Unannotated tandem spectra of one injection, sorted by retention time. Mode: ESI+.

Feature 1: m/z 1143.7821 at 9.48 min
{(376.2588,999),(377.2627,226),(378.2666,27),(393.2854,431),(394.2873,105),(751.5090,41),(768.5364,128),(769.5387,61)}

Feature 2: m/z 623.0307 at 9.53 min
{(331.9534,425),(393.9717,319),(413.9751,339),(475.9915,294),(477.9885,514),(540.0058,876),(623.0301,999)}

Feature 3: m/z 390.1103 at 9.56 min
{(209.1284,70),(218.1281,25),(275.1754,33),(292.2020,146),(293.1859,108),(302.1858,151),(376.2591,999)}

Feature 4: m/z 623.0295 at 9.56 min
{(290.9297,194),(331.9543,424),(393.9711,465),(413.9779,342),(415.9717,234),(455.9894,389),(475.9966,351),(477.9897,446),(540.0073,999),(558.0168,391),(623.0320,970)}

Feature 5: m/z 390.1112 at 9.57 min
{(209.1278,59),(218.1296,21),(275.1764,29),(292.2020,131),(293.1855,86),(302.1866,150),(376.2593,999)}

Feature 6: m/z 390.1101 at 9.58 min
{(209.1272,55),(218.1281,25),(275.1748,28),(292.2015,139),(293.1859,84),(302.1857,140),(376.2585,999)}

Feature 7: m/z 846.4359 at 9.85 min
{(119.0853,999),(120.0894,58),(135.0802,421),(147.0648,53),(281.1391,114),(415.2118,487),(416.2127,127),(432.2379,193)}

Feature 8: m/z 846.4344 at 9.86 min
{(119.0847,999),(120.0872,79),(129.0544,51),(135.0797,358),(136.0842,40),(281.1390,96),(415.2100,420),(416.2159,92),(432.2367,215),(433.2375,55)}

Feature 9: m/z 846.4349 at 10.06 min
{(107.0855,25),(119.0850,999),(120.0881,90),(129.0540,48),(133.0642,20),(135.0801,352),(136.0835,26),(147.0645,53),(281.1381,88),(415.2106,353),(416.2143,100),(432.2377,179),(433.2405,57)}

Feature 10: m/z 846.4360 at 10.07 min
{(119.0851,999),(120.0886,93),(129.0544,46),(135.0800,339),(136.0837,33),(147.0649,56),(281.1380,96),(415.2115,402),(416.2137,89),(432.2379,177),(433.2408,44)}

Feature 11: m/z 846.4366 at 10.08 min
{(107.0854,25),(119.0851,999),(120.0885,78),(129.0543,48),(135.0800,337),(136.0832,31),(147.0650,53),(281.1383,94),(415.2112,425),(416.2147,96),(432.2380,196),(433.2409,48)}

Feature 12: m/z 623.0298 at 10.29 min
{(290.9248,161),(331.9527,298),(351.9607,224),(393.9705,365),(413.9734,242),(455.9884,261),(475.9919,363),(477.9899,447),(540.0051,721),(558.0161,309),(623.0309,999)}

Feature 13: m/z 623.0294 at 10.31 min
{(289.9436,245),(331.9527,286),(351.9594,198),(393.9710,371),(413.9770,291),(455.9860,347),(475.9940,313),(477.9886,470),(540.0076,760),(541.0084,193),(558.0176,377),(623.0311,999)}

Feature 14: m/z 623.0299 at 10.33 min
{(331.9529,219),(393.9695,480),(413.9770,214),(455.9870,281),(475.9949,351),(477.9889,449),(540.0061,766),(558.0159,259),(623.0308,999)}

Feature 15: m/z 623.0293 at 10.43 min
{(331.9518,180),(393.9714,314),(413.9746,165),(455.9921,221),(475.9934,264),(477.9878,211),(540.0056,649),(558.0161,228),(623.0311,999)}

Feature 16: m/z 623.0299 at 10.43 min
{(289.9436,252),(331.9523,386),(393.9732,476),(413.9768,358),(415.9737,276),(475.9953,246),(477.9896,506),(540.0049,907),(558.0189,323),(623.0315,999)}

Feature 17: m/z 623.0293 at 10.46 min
{(331.9523,332),(351.9576,258),(393.9713,514),(413.9781,275),(415.9723,185),(455.9883,295),(475.9938,307),(477.9902,477),(540.0071,850),(558.0153,271),(623.0306,999)}

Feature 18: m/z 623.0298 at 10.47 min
{(125.9915,132),(289.9410,162),(331.9522,214),(351.9601,186),(393.9695,434),(413.9756,243),(415.9721,195),(455.9873,312),(475.9931,326),(477.9904,363),(540.0054,738),(558.0204,230),(623.0308,999)}

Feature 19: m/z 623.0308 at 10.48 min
{(289.9423,163),(331.9547,281),(351.9597,161),(393.9707,390),(413.9772,186),(415.9721,198),(455.9860,195),(475.9958,358),(477.9886,414),(540.0063,684),(558.0176,223),(623.0305,999)}

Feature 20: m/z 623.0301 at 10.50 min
{(331.9525,374),(351.9604,217),(393.9716,561),(413.9765,373),(415.9734,198),(455.9887,298),(475.9922,318),(477.9880,565),(540.0068,925),(623.0311,999)}

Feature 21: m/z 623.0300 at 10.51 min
{(125.9904,241),(287.9483,146),(311.9477,166),(331.9541,313),(351.9587,277),(393.9706,508),(413.9758,289),(415.9721,256),(455.9852,281),(475.9944,364),(477.9875,407),(540.0040,718),(623.0301,999)}

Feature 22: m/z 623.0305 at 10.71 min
{(125.9905,245),(289.9434,188),(290.9259,171),(291.9408,204),(331.9541,274),(393.9693,372),(413.9765,216),(415.9738,213),(455.9866,293),(475.9939,340),(477.9918,414),(540.0057,855),(558.0148,254),(623.0303,999)}

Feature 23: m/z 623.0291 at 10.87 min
{(125.9915,168),(331.9542,261),(351.9590,193),(393.9704,387),(413.9786,308),(415.9711,176),(455.9867,289),(475.9933,366),(477.9884,329),(540.0052,740),(558.0162,225),(623.0302,999)}

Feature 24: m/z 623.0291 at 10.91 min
{(125.9911,189),(269.9367,205),(289.9427,235),(331.9539,325),(393.9706,461),(413.9804,318),(415.9724,250),(455.9884,338),(475.9918,327),(477.9897,456),(540.0073,853),(558.0184,351),(623.0327,999)}

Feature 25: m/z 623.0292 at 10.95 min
{(289.9421,175),(331.9543,342),(393.9710,293),(413.9760,275),(415.9729,199),(455.9865,270),(475.9960,255),(477.9896,489),(540.0059,616),(558.0204,200),(623.0312,999)}

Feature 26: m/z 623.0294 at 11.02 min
{(289.9412,182),(331.9542,231),(393.9711,483),(413.9781,269),(415.9712,246),(455.9863,325),(475.9928,276),(477.9903,392),(540.0063,766),(558.0189,264),(623.0334,999)}

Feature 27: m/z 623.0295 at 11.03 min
{(269.9374,140),(289.9430,185),(351.9611,126),(393.9721,340),(413.9765,263),(415.9716,247),(455.9866,263),(475.9959,189),(477.9909,352),(540.0062,658),(558.0189,190),(623.0308,999)}

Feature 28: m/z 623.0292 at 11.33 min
{(125.9911,168),(269.9366,223),(289.9426,237),(331.9545,301),(351.9584,264),(393.9724,492),(413.9789,243),(415.9734,331),(455.9859,258),(475.9954,375),(477.9895,528),(540.0062,851),(558.0169,379),(623.0308,999)}

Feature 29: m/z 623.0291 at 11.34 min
{(269.9378,152),(289.9439,188),(331.9530,246),(351.9604,276),(393.9702,361),(413.9788,251),(415.9740,229),(455.9861,267),(475.9922,337),(477.9890,334),(540.0071,656),(558.0173,264),(623.0307,999)}

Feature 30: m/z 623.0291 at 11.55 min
{(289.9407,207),(331.9539,317),(393.9676,336),(413.9762,195),(415.9730,221),(455.9858,267),(475.9901,237),(477.9929,376),(540.0074,756),(623.0313,999)}

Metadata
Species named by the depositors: Burkholderia cenocepacia
Acquired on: impact II
Study: Burkholderia trimethoprim SCFM2vsLB
